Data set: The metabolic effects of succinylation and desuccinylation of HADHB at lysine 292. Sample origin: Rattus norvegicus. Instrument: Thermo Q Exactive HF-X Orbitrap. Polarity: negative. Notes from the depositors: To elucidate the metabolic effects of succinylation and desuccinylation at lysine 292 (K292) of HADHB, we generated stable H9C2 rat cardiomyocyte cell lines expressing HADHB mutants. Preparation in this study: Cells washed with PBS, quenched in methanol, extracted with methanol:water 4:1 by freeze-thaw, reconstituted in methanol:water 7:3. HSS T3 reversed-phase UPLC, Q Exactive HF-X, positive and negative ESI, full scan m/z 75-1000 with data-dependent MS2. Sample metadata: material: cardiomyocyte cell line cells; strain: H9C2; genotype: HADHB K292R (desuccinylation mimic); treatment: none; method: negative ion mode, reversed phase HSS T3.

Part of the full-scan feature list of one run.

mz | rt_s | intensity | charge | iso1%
236.1048 | 368 | 1.2e7 | 1 | 19
293.1750 | 369 | 4.3e7 | 1 | 18
167.1063 | 369 | 2.3e7 | 1 | 13
257.1755 | 369 | 9.6e6 | 1 | 14
155.1065 | 370 | 1.8e7 | 1 | 9
489.2127 | 370 | 1.7e7 | 1 | 27
221.1021 | 371 | 4.5e7 | 1 | 14
281.1246 | 371 | 1.6e7 | 1 | 16
149.0597 | 371 | 9.2e6 | 1 | 7
251.1643 | 373 | 1.0e7 | 1 | 15
299.0262 | 374 | 1.3e7 | 1 | 25
259.0968 | 375 | 8.5e6 | 1 | 18
761.5791 | 376 | 1.9e7 | 1 | 44
89.0234 | 376 | 3.1e7 | - | -
169.1223 | 376 | 1.2e7 | 1 | 12
194.0817 | 376 | 9.8e6 | 1 | 12
395.3109 | 377 | 3.7e7 | 1 | 42
247.1327 | 377 | 9.7e6 | 1 | 18
455.3326 | 378 | 9.5e6 | - | -
211.0352 | 378 | 7.2e6 | - | -
211.1334 | 381 | 4.1e8 | 1 | 14
167.1434 | 381 | 4.8e7 | 1 | 14
154.0625 | 381 | 2.5e7 | 1 | 8
489.2130 | 381 | 1.7e7 | 1 | 26
816.5773 | 381 | 9.0e6 | - | -
251.1280 | 381 | 8.9e6 | 1 | 16
139.0392 | 381 | 7.4e6 | - | -
239.1286 | 382 | 7.0e7 | 1 | 12
195.1382 | 382 | 3.2e7 | 1 | 13
526.3170 | 382 | 1.5e7 | 1 | 23
599.3173 | 382 | 1.2e7 | - | -
818.5966 | 382 | 1.2e7 | 1 | 47
436.3370 | 382 | 1.0e7 | 1 | 35
160.1408 | 383 | 5.6e8 | 1 | 11
522.2832 | 383 | 1.0e7 | - | -
574.3482 | 383 | 7.8e6 | - | -
227.1641 | 383 | 7.4e6 | - | -
464.3132 | 383 | 7.0e6 | 1 | 31
157.1220 | 384 | 6.2e8 | 1 | 10
473.2173 | 384 | 9.8e7 | 1 | 30
571.3253 | 384 | 9.6e6 | 1 | 38
293.1753 | 385 | 6.0e7 | 1 | 19
299.0259 | 385 | 1.7e7 | 1 | 31
498.2637 | 385 | 2.2e7 | 1 | 23
449.1740 | 385 | 1.3e7 | 1 | 26
359.0484 | 385 | 7.1e6 | - | -
524.2991 | 386 | 1.7e7 | 1 | 28
790.5599 | 386 | 1.3e7 | - | -
369.2030 | 386 | 1.2e7 | - | -
311.1852 | 386 | 9.8e6 | 1 | 19
285.2067 | 387 | 7.2e6 | 1 | 21
291.1236 | 388 | 5.7e7 | 1 | 18
313.2370 | 388 | 2.6e7 | 1 | 21
371.0641 | 388 | 1.5e7 | 1 | 37
249.1489 | 388 | 1.0e7 | - | -
544.3071 | 388 | 8.1e6 | 1 | 30
278.1878 | 391 | 1.7e7 | 1 | 19
311.2230 | 391 | 8.2e6 | - | -
302.2336 | 392 | 7.2e7 | 1 | 18
552.3288 | 392 | 2.0e7 | 1 | 32
413.2285 | 392 | 7.1e6 | 1 | 22
231.1598 | 394 | 7.9e6 | - | -
395.3106 | 395 | 1.4e8 | 1 | 43
455.3322 | 395 | 4.7e7 | 1 | 47
791.6247 | 395 | 1.5e7 | - | -
792.6304 | 395 | 1.2e7 | 1 | 49
394.3043 | 395 | 9.9e6 | - | -
431.2851 | 395 | 8.1e6 | 1 | 43
524.2748 | 397 | 6.2e7 | 1 | 29
277.1806 | 397 | 1.6e7 | - | -
500.2755 | 397 | 9.0e7 | 1 | 27
91.0202 | 398 | 1.0e7 | - | -
436.3363 | 399 | 9.3e8 | 1 | 45
873.6761 | 399 | 6.2e7 | - | -
874.6882 | 399 | 5.7e7 | 1 | 47
435.3305 | 399 | 2.3e7 | - | -
472.3147 | 399 | 2.0e7 | 1 | 45
536.2642 | 399 | 1.5e7 | - | -
499.3333 | 399 | 1.1e7 | - | -
602.3446 | 399 | 9.4e6 | 1 | 31
537.2661 | 399 | 8.8e6 | 1 | 38
109.0828 | 399 | 7.5e6 | - | -
171.1378 | 400 | 1.7e8 | 1 | 12
134.8935 | 400 | 3.0e7 | 1 | 12
93.0001 | 400 | 1.6e7 | - | -
91.0208 | 400 | 3.7e7 | - | -
314.0775 | 400 | 3.4e7 | - | -
315.0742 | 400 | 2.0e7 | 1 | 20
313.0790 | 401 | 1.2e8 | - | -
297.0470 | 401 | 2.0e7 | 1 | 27
548.3638 | 401 | 7.8e6 | 1 | 50
84.0080 | 402 | 7.5e6 | - | -
526.2939 | 403 | 4.5e7 | 1 | 30
255.2320 | 404 | 3.1e7 | 1 | 20
255.1600 | 404 | 7.4e6 | - | -
257.1535 | 404 | 7.4e6 | - | -
84.0081 | 406 | 7.5e6 | - | -
271.2281 | 406 | 5.2e7 | 1 | 17
367.2114 | 406 | 3.5e7 | 1 | 21
584.5304 | 406 | 1.6e7 | - | -
585.5406 | 406 | 1.1e7 | 1 | 24
583.5295 | 406 | 8.9e6 | - | -
309.1527 | 407 | 1.8e7 | 1 | 21
388.1536 | 407 | 1.7e7 | 1 | 27
452.2760 | 408 | 1.9e7 | 1 | 30
554.3470 | 409 | 2.5e7 | 1 | 32
319.1546 | 409 | 8.8e6 | 1 | 24
480.3097 | 409 | 7.6e6 | 1 | 24
295.2280 | 409 | 2.6e7 | 1 | 23
89.0234 | 409 | 1.7e7 | - | -
277.1800 | 410 | 2.5e8 | 1 | 19
233.1895 | 410 | 1.2e7 | 1 | 14
215.1643 | 410 | 8.7e6 | 1 | 13
221.1534 | 411 | 3.5e8 | 1 | 16
106.0397 | 411 | 6.3e7 | - | -
83.0241 | 411 | 1.2e7 | - | -
248.1656 | 411 | 9.9e6 | 1 | 16
84.0080 | 411 | 8.5e6 | - | -
269.2112 | 412 | 4.0e7 | 1 | 18
257.1314 | 412 | 1.0e7 | - | -
283.2645 | 412 | 2.8e8 | 1 | 20
187.1665 | 412 | 2.5e8 | 1 | 11
185.1542 | 412 | 2.3e7 | - | -
223.0275 | 412 | 1.8e7 | 1 | 18
239.0585 | 412 | 7.8e6 | - | -
186.1593 | 412 | 7.5e6 | - | -
307.1898 | 413 | 7.8e6 | 1 | 19
233.1535 | 414 | 1.9e8 | 1 | 16
478.2941 | 414 | 1.6e7 | 1 | 26
293.2126 | 414 | 9.4e6 | - | -
106.0397 | 415 | 6.3e7 | - | -
83.0241 | 415 | 1.1e7 | - | -
373.0439 | 416 | 9.1e7 | 1 | 33
311.2944 | 416 | 2.3e7 | 1 | 22
199.1692 | 416 | 1.5e7 | 1 | 14
295.1218 | 417 | 4.2e7 | 1 | 21
433.0644 | 417 | 8.2e6 | 1 | 32
279.0914 | 417 | 7.8e6 | - | -
436.2849 | 418 | 2.1e8 | 1 | 25
306.2210 | 418 | 6.9e7 | 1 | 18
343.2068 | 418 | 9.0e6 | 1 | 15
528.3090 | 418 | 8.9e6 | 1 | 32
330.2642 | 418 | 7.5e6 | 1 | 23
83.0241 | 418 | 7.1e6 | - | -
297.2423 | 419 | 9.6e7 | 1 | 21
436.3367 | 419 | 8.6e7 | 1 | 47
748.5268 | 419 | 5.0e7 | 1 | 46
722.5133 | 419 | 4.2e7 | 1 | 47
438.2972 | 419 | 2.8e7 | 1 | 22
746.5083 | 419 | 2.6e7 | 1 | 48
420.1407 | 419 | 1.9e7 | 1 | 25
750.5428 | 419 | 1.8e7 | 1 | 43
774.5459 | 419 | 1.1e7 | 1 | 39
333.2194 | 419 | 9.4e6 | - | -
370.2788 | 419 | 8.4e6 | 1 | 33
772.5252 | 419 | 8.4e6 | 1 | 40
106.9796 | 419 | 8.1e6 | - | -
766.5417 | 419 | 8.0e6 | 1 | 40
720.4949 | 419 | 7.0e6 | 1 | 47
116.9276 | 420 | 2.4e8 | - | -
117.9275 | 420 | 2.8e7 | 1 | 7
114.9331 | 420 | 1.3e7 | - | -
265.1464 | 421 | 1.6e8 | 1 | 14
297.1515 | 421 | 6.2e7 | 1 | 18
295.2279 | 421 | 3.6e7 | 1 | 19
485.2814 | 421 | 3.0e7 | 1 | 32
146.9958 | 421 | 2.8e7 | 1 | 5
84.0082 | 421 | 1.5e7 | 1 | 6
300.1992 | 421 | 7.0e6 | 1 | 22
462.2998 | 421 | 4.7e7 | 1 | 28
372.3024 | 421 | 1.5e7 | 1 | 24
433.1409 | 421 | 1.0e7 | 1 | 20
327.2534 | 421 | 7.4e6 | 1 | 17
134.8935 | 423 | 1.2e8 | 1 | 10
84.0082 | 423 | 1.4e7 | - | -
283.1366 | 423 | 1.2e7 | 1 | 15
166.0392 | 423 | 7.4e6 | - | -
159.9381 | 423 | 7.2e6 | - | -
199.1692 | 423 | 1.3e8 | 1 | 13
165.0397 | 423 | 7.7e7 | - | -
158.9379 | 423 | 6.7e7 | - | -
473.2807 | 423 | 2.6e7 | 1 | 29
253.1264 | 423 | 1.7e7 | 1 | 15
149.0088 | 423 | 1.1e7 | - | -
83.0241 | 424 | 1.4e7 | - | -
250.1440 | 426 | 3.5e8 | 1 | 16
249.1488 | 426 | 1.9e7 | - | -
301.1646 | 427 | 7.0e6 | 1 | 22
277.1647 | 427 | 7.3e7 | 1 | 20
337.1870 | 427 | 2.9e7 | 1 | 22
313.1421 | 427 | 9.7e6 | 1 | 25
89.0234 | 428 | 8.9e6 | - | -
327.2536 | 428 | 7.4e6 | 1 | 24
319.1943 | 428 | 7.4e6 | 1 | 20
106.0397 | 429 | 1.9e8 | 1 | 6
299.2579 | 429 | 2.9e7 | 1 | 21
107.0353 | 429 | 1.9e7 | - | -
145.0511 | 429 | 1.4e7 | - | -
131.0350 | 429 | 8.5e6 | - | -
379.3136 | 430 | 2.9e7 | - | -
380.3189 | 430 | 1.9e7 | 1 | 29
311.1670 | 431 | 5.8e7 | 1 | 20
309.1732 | 431 | 2.0e7 | 1 | 16
299.2022 | 431 | 7.2e6 | - | -
431.1503 | 432 | 7.6e6 | 1 | 33
297.2422 | 433 | 4.1e7 | 1 | 20
519.2493 | 433 | 1.1e7 | 1 | 28
106.0397 | 435 | 8.5e7 | - | -
215.1982 | 435 | 3.9e7 | 1 | 15
107.0353 | 435 | 1.1e7 | - | -
353.2007 | 435 | 1.0e7 | 1 | 19
271.2280 | 436 | 8.5e6 | 1 | 18
572.4833 | 436 | 7.5e6 | 1 | 39
421.2245 | 436 | 7.3e6 | 1 | 23
325.1841 | 437 | 5.5e7 | 1 | 20
250.1439 | 437 | 4.6e7 | 1 | 15
293.1778 | 437 | 2.9e7 | 1 | 15
106.0397 | 438 | 1.7e8 | 1 | 6
107.0353 | 438 | 2.5e7 | - | -
301.2176 | 438 | 1.8e7 | 1 | 22
83.0241 | 438 | 1.4e7 | - | -
145.0512 | 438 | 1.3e7 | - | -
199.1691 | 438 | 1.2e7 | 1 | 13
131.0350 | 438 | 1.1e7 | - | -
119.0337 | 438 | 7.1e6 | - | -
437.2893 | 440 | 2.2e7 | 1 | 29
413.2468 | 440 | 1.7e7 | 1 | 27
447.0642 | 440 | 1.0e7 | - | -
225.0070 | 440 | 7.7e6 | - | -
239.0592 | 442 | 6.2e7 | 1 | 17
223.0275 | 442 | 3.7e7 | 1 | 17
165.0398 | 442 | 1.4e7 | - | -
327.2316 | 445 | 3.7e7 | 1 | 22
362.2355 | 445 | 8.0e6 | - | -
229.2140 | 445 | 1.4e8 | 1 | 15
265.1465 | 445 | 2.6e7 | 1 | 14
271.2281 | 445 | 2.4e7 | 1 | 19
227.2008 | 446 | 6.4e7 | 1 | 18
339.1979 | 446 | 3.5e7 | 1 | 22
388.2520 | 446 | 9.1e6 | 1 | 22
215.1982 | 448 | 1.1e7 | 1 | 15
303.2318 | 450 | 7.9e7 | 1 | 21
299.0263 | 450 | 1.1e7 | 1 | 29
253.2172 | 451 | 7.1e7 | 1 | 18
407.2483 | 451 | 1.1e7 | 1 | 36
329.2489 | 452 | 5.1e7 | 1 | 25
389.2887 | 452 | 1.3e7 | 1 | 25
365.2450 | 452 | 1.2e7 | 1 | 22
405.0082 | 452 | 8.1e6 | 1 | 20
301.2179 | 453 | 1.7e7 | 1 | 21
106.0397 | 454 | 5.3e7 | 1 | 6
279.2317 | 455 | 1.8e8 | 1 | 20
328.2313 | 457 | 1.0e7 | - | -
241.2164 | 458 | 5.0e7 | 1 | 15
365.2441 | 458 | 3.8e7 | 1 | 21
389.2888 | 458 | 2.1e7 | 1 | 23
145.0510 | 460 | 9.2e6 | 1 | 8
165.0398 | 462 | 2.1e7 | - | -
305.2485 | 462 | 1.8e7 | 1 | 21
299.0267 | 462 | 8.7e6 | - | -
267.2328 | 463 | 2.5e7 | 1 | 17
253.2172 | 463 | 2.3e7 | 1 | 16
89.0234 | 463 | 7.1e6 | - | -
351.1856 | 466 | 5.0e7 | 1 | 27
239.0591 | 466 | 5.3e7 | 1 | 17
223.0275 | 466 | 3.2e7 | 1 | 16
313.0791 | 466 | 1.5e7 | - | -
311.2951 | 467 | 9.5e6 | 1 | 25
305.2484 | 469 | 2.0e7 | 1 | 22
106.0397 | 469 | 1.2e8 | - | -
331.2640 | 469 | 2.3e7 | 1 | 26
83.0242 | 469 | 7.8e6 | - | -
89.0234 | 470 | 8.4e6 | 1 | 4
365.2457 | 473 | 1.7e7 | 1 | 20
585.5103 | 473 | 1.6e7 | 1 | 38
406.2436 | 473 | 9.9e6 | - | -
255.2320 | 474 | 7.4e8 | 1 | 17
511.4745 | 474 | 3.1e7 | 1 | 37
299.2578 | 474 | 1.5e7 | 1 | 23
390.2678 | 474 | 1.1e7 | - | -
349.2521 | 476 | 9.4e6 | 1 | 15
563.5037 | 478 | 2.1e7 | 1 | 42
281.2486 | 479 | 5.8e8 | 1 | 20
106.0397 | 482 | 1.2e8 | - | -
286.2201 | 482 | 1.9e7 | 1 | 17
131.0351 | 482 | 1.1e7 | - | -
145.0509 | 482 | 1.1e7 | - | -
393.2769 | 484 | 1.6e7 | 1 | 21
417.3215 | 484 | 1.1e7 | 1 | 26
107.0432 | 484 | 7.3e6 | - | -
307.2649 | 485 | 1.4e7 | 1 | 21
83.0241 | 487 | 7.3e6 | - | -
356.2635 | 492 | 1.1e7 | 1 | 22
748.5268 | 493 | 1.6e7 | 1 | 47
722.5134 | 493 | 1.4e7 | 1 | 47
746.5085 | 493 | 7.9e6 | 1 | 53
393.2769 | 494 | 3.1e7 | 1 | 24
342.2462 | 494 | 2.2e7 | 1 | 21
269.2489 | 495 | 3.9e7 | 1 | 19
107.0354 | 498 | 2.1e7 | - | -
427.2984 | 499 | 1.0e7 | 1 | 26
106.0398 | 504 | 1.7e8 | 1 | 6
145.0510 | 504 | 1.5e7 | - | -
131.0351 | 504 | 1.2e7 | - | -
83.0241 | 504 | 9.2e6 | 1 | 4
313.0789 | 506 | 3.1e7 | - | -
165.0397 | 506 | 2.3e7 | - | -
239.0590 | 506 | 1.3e7 | 1 | 22
223.0274 | 506 | 1.0e7 | 1 | 16
91.0207 | 506 | 9.7e6 | - | -
314.0776 | 506 | 7.5e6 | - | -
130.0400 | 509 | 8.0e6 | 1 | 6
417.3213 | 510 | 2.0e7 | 1 | 26
393.2770 | 510 | 1.3e7 | 1 | 21
295.2633 | 510 | 1.0e7 | 1 | 17
269.2489 | 511 | 5.1e7 | 1 | 18
427.2983 | 511 | 8.2e6 | 1 | 33
89.0234 | 514 | 7.1e6 | - | -
131.0351 | 515 | 1.1e7 | - | -
106.0397 | 516 | 1.4e8 | 1 | 6
145.0508 | 516 | 1.1e7 | - | -
283.2645 | 518 | 7.0e8 | 1 | 21
567.5360 | 519 | 3.5e7 | 1 | 41
319.2402 | 519 | 9.2e6 | 1 | 24
106.0397 | 522 | 1.3e8 | 1 | 6
309.2783 | 522 | 3.2e7 | 1 | 23
107.0354 | 522 | 1.6e7 | - | -
131.0352 | 522 | 8.7e6 | - | -
145.0505 | 522 | 8.6e6 | - | -
83.0241 | 523 | 7.1e6 | - | -
365.2664 | 525 | 5.4e7 | - | -
134.0465 | 525 | 1.8e7 | - | -
885.5516 | 525 | 1.7e7 | - | -
509.2901 | 525 | 1.5e7 | 1 | 29
134.8641 | 525 | 7.3e6 | - | -
141.0156 | 525 | 5.3e8 | 1 | 5
223.0185 | 525 | 5.5e7 | - | -
619.2855 | 525 | 2.1e7 | 1 | 18
748.5260 | 525 | 2.0e7 | 1 | 49
156.9900 | 525 | 1.8e7 | - | -
722.5135 | 525 | 1.7e7 | 1 | 41
464.3130 | 525 | 1.2e7 | - | -
746.5081 | 525 | 1.2e7 | 1 | 56
750.5426 | 525 | 8.7e6 | 1 | 48
483.2734 | 525 | 8.5e6 | - | -
132.8666 | 525 | 7.3e6 | - | -
480.3102 | 525 | 7.3e6 | - | -
232.9754 | 526 | 8.2e7 | 1 | 9
217.0023 | 526 | 4.4e7 | 1 | 6
236.9696 | 526 | 2.4e7 | 1 | 10
235.9727 | 526 | 1.6e7 | - | -
231.9787 | 526 | 1.1e7 | - | -
314.9787 | 526 | 8.8e6 | - | -
311.1673 | 526 | 7.0e6 | 1 | 16
761.5786 | 527 | 1.7e7 | 1 | 45
128.0345 | 527 | 1.6e7 | 1 | 6
208.9299 | 527 | 1.6e7 | 1 | 7
818.5952 | 527 | 1.1e7 | 1 | 48
790.5590 | 527 | 1.0e7 | 1 | 46
325.1851 | 527 | 7.9e6 | 1 | 22
89.0235 | 528 | 1.7e7 | - | -
281.2487 | 528 | 1.1e7 | 1 | 21
78.9580 | 530 | 1.0e7 | - | -
160.8413 | 533 | 8.6e6 | - | -
162.8382 | 533 | 7.6e6 | - | -
158.9379 | 536 | 9.3e6 | 1 | 10
116.9276 | 537 | 1.8e8 | 1 | 0
117.9276 | 537 | 2.1e7 | 1 | 8
201.9561 | 537 | 9.5e6 | 1 | 10
114.9331 | 537 | 9.2e6 | - | -
87.0078 | 537 | 8.7e6 | - | -
547.9579 | 540 | 7.6e6 | 1 | 15
89.0234 | 542 | 2.6e7 | - | -
87.0078 | 553 | 9.3e6 | - | -
87.0078 | 556 | 1.1e7 | - | -
87.0078 | 559 | 1.0e7 | - | -
83.0241 | 559 | 7.7e6 | - | -
83.0242 | 564 | 9.7e6 | - | -
89.0235 | 569 | 3.6e7 | - | -
89.0234 | 575 | 3.8e7 | - | -
87.0078 | 575 | 1.1e7 | - | -
87.0078 | 589 | 1.1e7 | - | -
